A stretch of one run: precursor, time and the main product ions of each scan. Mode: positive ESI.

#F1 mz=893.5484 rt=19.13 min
133.099 / 4
295.949 / 3
539.100 / 5
539.242 / 100
540.246 / 56
540.291 / 3
541.231 / 4
543.842 / 3
583.223 / 4
615.258 / 12
616.265 / 14
617.284 / 3
829.236 / 4
893.550 / 13

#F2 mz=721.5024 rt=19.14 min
59.061 / 100
90.977 / 12
123.041 / 10
137.134 / 7
226.962 / 12
240.969 / 5
246.997 / 12
405.875 / 6
435.204 / 7
455.122 / 8
476.272 / 7
482.813 / 5
515.179 / 7
530.873 / 10
551.315 / 5
607.392 / 6
663.452 / 5
712.784 / 9

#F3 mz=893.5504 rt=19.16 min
538.238 / 3
539.240 / 100
539.290 / 3
540.244 / 39
541.247 / 13
542.228 / 3
583.234 / 3
615.263 / 8
616.264 / 3
893.554 / 14

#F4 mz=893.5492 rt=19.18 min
104.993 / 3
145.102 / 3
527.216 / 3
538.240 / 4
539.241 / 100
539.321 / 4
540.242 / 32
541.252 / 7
542.238 / 3
542.267 / 5
583.232 / 5
614.247 / 6
615.258 / 21
616.247 / 5
893.556 / 14

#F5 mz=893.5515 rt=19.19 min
538.242 / 4
539.242 / 100
540.244 / 39
541.250 / 10
615.256 / 15
616.259 / 4
893.560 / 19

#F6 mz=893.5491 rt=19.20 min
71.085 / 3
539.241 / 100
540.245 / 40
541.246 / 7
555.245 / 3
583.222 / 4
614.246 / 3
615.259 / 9
616.260 / 10
893.560 / 16

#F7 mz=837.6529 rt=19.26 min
175.148 / 8
214.967 / 9
227.038 / 10
281.052 / 8
285.915 / 10
441.280 / 13
443.294 / 6
688.562 / 9
837.663 / 100

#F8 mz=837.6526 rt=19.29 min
98.032 / 15
217.122 / 14
257.071 / 7
281.052 / 6
399.110 / 8
432.090 / 8
441.273 / 5
479.044 / 8
561.250 / 5
700.093 / 8
704.214 / 7
821.642 / 9
837.656 / 100

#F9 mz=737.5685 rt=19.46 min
74.096 / 27
122.992 / 8
133.086 / 11
149.094 / 6
172.977 / 10
179.145 / 12
200.954 / 9
263.940 / 6
292.940 / 6
321.346 / 7
426.245 / 8
445.935 / 5
484.920 / 5
485.285 / 14
487.282 / 8
659.462 / 4
737.578 / 100

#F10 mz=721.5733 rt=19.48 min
59.060 / 100
167.070 / 5
174.951 / 7
203.028 / 4
226.894 / 5
236.034 / 6
293.890 / 7
336.002 / 5
337.061 / 6
397.274 / 28
398.274 / 5
399.268 / 3
447.893 / 6
561.274 / 4
663.486 / 3
721.581 / 48

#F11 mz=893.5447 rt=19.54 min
172.977 / 8
173.096 / 9
197.079 / 6
199.098 / 6
226.949 / 6
261.174 / 5
263.268 / 8
288.915 / 6
305.974 / 5
430.909 / 7
539.243 / 100
540.244 / 27
540.430 / 5
584.238 / 10
615.260 / 12
797.520 / 8
891.703 / 7
893.554 / 9

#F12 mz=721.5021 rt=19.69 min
59.061 / 100
133.065 / 8
135.086 / 6
158.967 / 8
161.099 / 9
174.934 / 7
184.983 / 9
238.954 / 7
240.964 / 7
255.232 / 6
383.149 / 7
396.280 / 6
397.259 / 6
397.281 / 6
437.188 / 6
483.918 / 6
663.541 / 5
721.512 / 10

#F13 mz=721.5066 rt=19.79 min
59.060 / 100
90.976 / 15
95.085 / 7
158.960 / 5
159.119 / 5
172.978 / 9
216.922 / 5
223.087 / 9
230.935 / 6
272.229 / 4
276.956 / 8
337.033 / 7
447.010 / 8
451.910 / 5
652.363 / 5
663.444 / 10
721.511 / 8

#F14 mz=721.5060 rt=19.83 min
58.958 / 9
59.060 / 100
80.946 / 10
175.948 / 8
220.047 / 8
227.196 / 7
259.153 / 8
292.923 / 5
340.291 / 9
397.375 / 6
398.269 / 5
452.031 / 10
453.164 / 7
524.980 / 7
573.678 / 5
663.851 / 7
677.040 / 9

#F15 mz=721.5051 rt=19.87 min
59.060 / 100
134.102 / 5
139.112 / 6
191.082 / 4
226.953 / 10
227.202 / 6
268.920 / 9
275.859 / 7
368.883 / 6
397.275 / 5
437.869 / 6
461.909 / 5
472.028 / 6
484.849 / 5
569.433 / 8

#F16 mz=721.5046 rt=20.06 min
59.060 / 100
90.991 / 12
129.987 / 9
158.966 / 15
169.085 / 9
207.056 / 8
226.951 / 10
246.084 / 12
249.913 / 6
254.983 / 6
269.137 / 8
311.002 / 8
451.889 / 7
489.844 / 8
521.244 / 9
586.930 / 6
652.788 / 9
721.507 / 13

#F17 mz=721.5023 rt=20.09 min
59.060 / 100
80.945 / 6
89.058 / 11
139.073 / 10
153.053 / 14
227.200 / 7
233.054 / 9
233.935 / 7
240.970 / 11
303.939 / 8
311.122 / 8
346.167 / 7
403.240 / 6
428.140 / 7
449.994 / 9
495.266 / 6
702.579 / 8
718.614 / 7

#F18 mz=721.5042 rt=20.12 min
59.061 / 100
60.026 / 18
124.080 / 17
172.968 / 8
226.946 / 12
230.935 / 10
238.117 / 9
240.968 / 9
359.141 / 11
397.366 / 6
434.903 / 5
446.897 / 6
495.269 / 6
539.239 / 5
544.124 / 5
619.484 / 6
721.502 / 20

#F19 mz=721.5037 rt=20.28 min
59.060 / 100
84.042 / 5
164.931 / 5
181.080 / 5
226.948 / 7
239.025 / 6
254.983 / 4
323.006 / 10
397.288 / 6
417.828 / 5
495.276 / 4
520.298 / 5
551.320 / 6
582.967 / 7
663.450 / 7
679.084 / 5
719.123 / 6
721.495 / 12

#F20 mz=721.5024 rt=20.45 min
59.060 / 100
83.083 / 10
103.072 / 8
181.084 / 9
204.063 / 7
216.108 / 10
226.950 / 8
242.947 / 17
288.885 / 9
321.169 / 8
397.273 / 9
439.194 / 9
550.779 / 10
561.958 / 12
595.335 / 7
660.386 / 10
661.389 / 10
721.505 / 7

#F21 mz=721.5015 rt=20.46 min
59.061 / 100
196.862 / 6
226.949 / 17
228.988 / 9
229.042 / 10
240.973 / 6
264.260 / 5
279.137 / 9
293.132 / 12
301.007 / 9
347.284 / 7
351.038 / 7
353.012 / 7
404.909 / 8
433.361 / 6
503.920 / 6
552.332 / 6
570.886 / 10

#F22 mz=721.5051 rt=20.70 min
59.061 / 100
106.964 / 14
174.124 / 10
175.133 / 8
208.884 / 9
226.950 / 10
227.200 / 7
275.125 / 8
375.243 / 10
440.208 / 6
469.055 / 7
526.964 / 8
554.228 / 6
557.788 / 6
587.008 / 5
662.494 / 8
717.274 / 6
721.508 / 11

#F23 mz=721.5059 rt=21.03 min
59.060 / 100
115.939 / 5
181.118 / 9
200.951 / 11
205.120 / 6
212.973 / 8
241.976 / 11
362.830 / 9
434.898 / 7
446.864 / 5
448.916 / 6
479.277 / 11
503.172 / 8
586.877 / 9

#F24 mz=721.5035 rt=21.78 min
59.061 / 100
90.977 / 10
97.098 / 8
123.081 / 14
209.079 / 11
226.949 / 9
230.937 / 10
240.970 / 7
241.139 / 9
250.112 / 8
340.910 / 7
340.945 / 9
372.175 / 7
582.989 / 9
653.803 / 6
719.484 / 5
719.635 / 6
721.498 / 10

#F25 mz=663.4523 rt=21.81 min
57.071 / 21
90.974 / 7
137.095 / 6
309.243 / 6
311.046 / 5
383.136 / 13
439.204 / 60
439.269 / 5
440.207 / 22
462.063 / 6
495.265 / 100
496.268 / 48
497.265 / 8
551.333 / 13
570.365 / 6
607.395 / 17
608.406 / 6
663.451 / 12

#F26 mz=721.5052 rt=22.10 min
59.005 / 14
59.061 / 100
82.944 / 12
97.119 / 9
127.075 / 11
301.180 / 12
303.230 / 8
343.104 / 9
407.187 / 7
424.258 / 9
436.941 / 9
448.919 / 9
457.153 / 11
495.263 / 12
552.341 / 10
620.366 / 9
664.801 / 11
712.156 / 8

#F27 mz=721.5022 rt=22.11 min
59.060 / 100
132.986 / 9
183.094 / 5
345.237 / 7
353.028 / 6
495.255 / 11
505.881 / 6
510.875 / 6
663.456 / 8
664.477 / 6
719.404 / 6
721.502 / 10

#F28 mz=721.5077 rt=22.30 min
58.974 / 12
59.061 / 100
72.088 / 11
206.120 / 7
226.949 / 13
255.230 / 12
262.034 / 7
285.005 / 8
301.171 / 9
315.183 / 11
380.936 / 5
407.208 / 10
437.179 / 7
571.950 / 5
683.417 / 6
719.632 / 9

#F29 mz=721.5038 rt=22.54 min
59.061 / 100
60.065 / 22
107.965 / 10
202.159 / 11
205.048 / 12
208.942 / 20
235.250 / 9
296.264 / 6
332.915 / 6
353.204 / 6
394.794 / 9
401.988 / 6
447.906 / 7
448.918 / 12
565.351 / 11
684.409 / 10

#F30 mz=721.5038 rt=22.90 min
59.061 / 100
60.058 / 14
186.996 / 6
187.031 / 13
209.085 / 10
219.213 / 11
311.135 / 12
377.318 / 10
383.089 / 14
486.807 / 10
489.794 / 7
552.340 / 6
593.160 / 8
636.486 / 8
719.283 / 8
719.679 / 10
721.505 / 15

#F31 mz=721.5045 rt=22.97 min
59.060 / 100
60.063 / 7
113.058 / 9
158.960 / 5
244.955 / 5
245.937 / 5
294.929 / 5
421.985 / 5
431.142 / 6
432.864 / 4
517.063 / 3
606.880 / 5
721.511 / 11

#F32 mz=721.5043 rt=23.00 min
59.061 / 100
273.039 / 7
283.850 / 7
289.103 / 10
301.138 / 8
421.212 / 12
495.273 / 8
656.852 / 5
719.097 / 5
721.504 / 12

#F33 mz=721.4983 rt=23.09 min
59.061 / 100
80.948 / 13
90.980 / 13
150.098 / 10
176.063 / 8
177.112 / 6
246.052 / 12
283.263 / 9
351.246 / 6
351.844 / 7
399.175 / 6
435.165 / 9
489.188 / 10
495.273 / 6
652.829 / 7
685.319 / 12
705.429 / 7
721.495 / 8

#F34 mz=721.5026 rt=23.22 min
59.061 / 100
90.975 / 11
95.049 / 9
113.094 / 7
131.073 / 12
205.123 / 11
216.943 / 7
242.929 / 7
270.970 / 7
273.109 / 7
281.080 / 11
309.119 / 7
311.242 / 12
374.197 / 8
445.910 / 6
516.828 / 7
516.878 / 6
721.507 / 10

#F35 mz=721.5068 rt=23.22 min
59.061 / 100
60.058 / 7
107.965 / 8
119.006 / 6
141.088 / 7
199.015 / 6
283.006 / 5
292.946 / 5
313.305 / 5
317.052 / 7
336.077 / 6
520.394 / 6
719.383 / 6
721.515 / 14

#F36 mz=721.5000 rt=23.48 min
59.060 / 100
135.044 / 5
177.180 / 6
205.953 / 8
216.921 / 6
226.947 / 16
275.022 / 7
286.061 / 8
288.927 / 5
315.998 / 10
340.903 / 9
371.998 / 8
658.181 / 9
719.467 / 10

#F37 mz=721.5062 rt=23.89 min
59.061 / 100
81.069 / 9
90.978 / 8
172.984 / 9
176.032 / 11
229.141 / 6
244.986 / 8
249.032 / 8
267.154 / 8
292.945 / 10
360.067 / 6
364.185 / 8
411.207 / 5
428.275 / 5
495.274 / 6
519.886 / 9
683.478 / 7
721.509 / 6

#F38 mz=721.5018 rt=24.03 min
59.061 / 100
80.947 / 16
137.137 / 4
141.088 / 6
159.037 / 5
216.922 / 6
226.949 / 15
240.964 / 10
243.941 / 7
407.188 / 6
430.919 / 6
448.933 / 4
492.061 / 5
519.132 / 5
519.312 / 6
578.840 / 5
619.317 / 5
690.746 / 6

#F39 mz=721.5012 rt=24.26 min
59.062 / 100
80.956 / 8
90.977 / 16
145.070 / 9
158.961 / 7
226.953 / 6
247.207 / 9
256.004 / 8
263.927 / 8
314.070 / 8
352.901 / 8
411.105 / 7
513.150 / 10
524.914 / 10
653.275 / 9
663.448 / 6
703.338 / 8
721.508 / 10

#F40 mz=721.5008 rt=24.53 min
59.060 / 100
60.063 / 9
159.969 / 7
161.017 / 6
248.878 / 6
278.285 / 6
279.202 / 10
295.009 / 10
326.263 / 9
339.160 / 10
421.130 / 6
438.909 / 10
458.934 / 5
459.826 / 6
495.914 / 7
502.885 / 10
576.962 / 7
721.509 / 8

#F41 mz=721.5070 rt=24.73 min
59.062 / 100
60.069 / 16
82.943 / 8
85.100 / 9
135.002 / 15
200.947 / 9
218.919 / 11
235.134 / 8
240.969 / 8
249.146 / 9
250.167 / 10
271.124 / 9
353.938 / 9
375.078 / 11
569.073 / 8
582.883 / 8
585.890 / 10
664.845 / 8

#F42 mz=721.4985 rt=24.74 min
59.061 / 100
60.063 / 8
90.975 / 9
111.115 / 9
125.099 / 12
215.061 / 6
216.922 / 11
226.952 / 10
285.007 / 6
362.079 / 8
366.937 / 8
384.198 / 8
410.864 / 6
451.049 / 5
453.230 / 11
663.450 / 9
670.645 / 7
721.505 / 16

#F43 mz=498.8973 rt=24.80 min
59.059 / 12
71.050 / 13
87.042 / 9
90.977 / 100
101.059 / 10
153.050 / 10
158.963 / 27
207.145 / 13
215.143 / 10
226.950 / 29
226.979 / 14
230.854 / 12
240.966 / 9
284.174 / 12
352.183 / 12
362.909 / 12
441.245 / 10
497.393 / 13

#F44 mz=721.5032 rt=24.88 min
59.060 / 100
96.921 / 9
133.085 / 10
158.963 / 17
190.049 / 10
226.953 / 8
254.988 / 8
269.949 / 10
308.162 / 9
323.125 / 9
355.170 / 9
403.113 / 8
444.933 / 7
446.975 / 12
578.856 / 13
608.441 / 10
634.419 / 10
721.503 / 16

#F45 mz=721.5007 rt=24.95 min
59.061 / 100
80.949 / 6
90.976 / 20
104.990 / 10
174.974 / 7
243.944 / 13
337.207 / 7
448.912 / 11
514.789 / 9
514.955 / 6
685.820 / 5

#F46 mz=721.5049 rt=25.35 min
59.061 / 100
60.064 / 25
97.103 / 11
135.005 / 11
135.119 / 14
183.109 / 8
217.047 / 7
226.951 / 13
284.042 / 7
291.143 / 8
367.050 / 7
376.946 / 9
398.286 / 8
483.900 / 8
529.909 / 8
584.894 / 8
607.394 / 8
721.510 / 25

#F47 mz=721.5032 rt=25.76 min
59.061 / 100
60.056 / 6
175.956 / 9
177.026 / 11
226.954 / 5
228.939 / 7
240.969 / 5
255.025 / 5
264.970 / 7
281.917 / 7
285.073 / 6
335.180 / 9
340.921 / 8
380.933 / 9
461.179 / 7
534.846 / 6
710.285 / 6
721.512 / 13

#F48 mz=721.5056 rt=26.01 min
59.060 / 100
60.062 / 7
80.950 / 10
158.962 / 6
164.921 / 9
175.111 / 8
205.042 / 8
240.975 / 8
242.964 / 7
243.058 / 6
299.058 / 13
331.184 / 7
357.130 / 6
386.879 / 7
397.269 / 7
525.207 / 11
592.988 / 6
702.820 / 8

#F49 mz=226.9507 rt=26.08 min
46.987 / 7
56.061 / 6
57.068 / 10
81.071 / 5
90.976 / 100
91.053 / 68
109.099 / 6
110.084 / 7
111.115 / 6
130.158 / 8
155.071 / 11
167.108 / 6
181.049 / 8
189.107 / 5
209.170 / 8

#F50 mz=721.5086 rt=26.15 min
59.060 / 100
129.988 / 11
158.962 / 10
159.081 / 9
172.979 / 7
185.981 / 10
216.924 / 11
226.951 / 15
229.004 / 8
230.938 / 10
242.920 / 8
254.987 / 11
262.135 / 10
366.916 / 7
397.294 / 9
587.026 / 8
587.338 / 8
721.505 / 18

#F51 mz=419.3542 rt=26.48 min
57.069 / 23
71.083 / 9
80.947 / 25
90.975 / 8
107.049 / 100
108.052 / 15
121.025 / 12
121.065 / 23
125.095 / 8
149.022 / 43
149.059 / 25
158.963 / 16
167.036 / 11
167.066 / 18
176.107 / 16
197.190 / 9
226.952 / 13
417.335 / 9

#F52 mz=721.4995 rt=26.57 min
59.061 / 100
60.056 / 8
90.982 / 8
142.938 / 6
216.923 / 15
226.953 / 17
228.952 / 8
240.965 / 6
247.075 / 7
249.068 / 6
254.982 / 17
309.128 / 8
397.287 / 7
444.926 / 7
493.046 / 6
594.915 / 6
719.462 / 10
721.508 / 7

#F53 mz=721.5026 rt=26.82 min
59.061 / 100
104.995 / 14
177.015 / 9
192.101 / 12
214.115 / 9
228.205 / 10
232.938 / 14
245.044 / 13
307.970 / 9
364.082 / 10
365.963 / 11
376.941 / 10
416.861 / 12
434.908 / 10
437.238 / 11
447.894 / 9
484.150 / 11
502.889 / 9

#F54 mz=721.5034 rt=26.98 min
45.049 / 12
59.061 / 100
172.980 / 6
174.994 / 9
216.922 / 5
252.965 / 5
258.907 / 8
260.964 / 5
275.023 / 8
372.969 / 5
417.083 / 7
427.748 / 4
448.921 / 7
449.078 / 8
522.835 / 8
551.334 / 7
585.901 / 5
651.843 / 6

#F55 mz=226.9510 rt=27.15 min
69.074 / 8
71.088 / 6
83.087 / 7
90.977 / 100
91.053 / 21
92.057 / 8
97.067 / 10
107.083 / 7
111.079 / 6
115.009 / 8
119.062 / 7
124.080 / 7
128.064 / 9
148.111 / 9
152.034 / 7
158.964 / 11
163.148 / 7
201.055 / 8

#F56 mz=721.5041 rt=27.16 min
58.942 / 8
59.060 / 100
90.975 / 16
120.986 / 6
122.014 / 6
186.996 / 6
212.894 / 6
218.932 / 5
223.152 / 6
226.951 / 9
228.963 / 5
240.968 / 6
254.981 / 10
277.163 / 4
394.878 / 4
400.191 / 6
434.807 / 5
584.895 / 5

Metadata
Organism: Nepenthes x ventrata
MS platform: Bruker Daltonics maXis series
Preparation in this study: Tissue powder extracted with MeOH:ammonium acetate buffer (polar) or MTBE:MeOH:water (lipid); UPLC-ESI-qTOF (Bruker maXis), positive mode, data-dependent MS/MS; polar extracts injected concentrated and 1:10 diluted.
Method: diluted 1:10 injection, positive mode
Material: pitcher tissue
Extract: non-polar (MTBE)
Time: 72 h
Treatment: untreated (no prey)
Data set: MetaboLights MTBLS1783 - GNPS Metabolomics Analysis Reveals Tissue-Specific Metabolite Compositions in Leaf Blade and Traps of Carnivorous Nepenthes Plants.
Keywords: GNPS Metabolomics MetaboLights
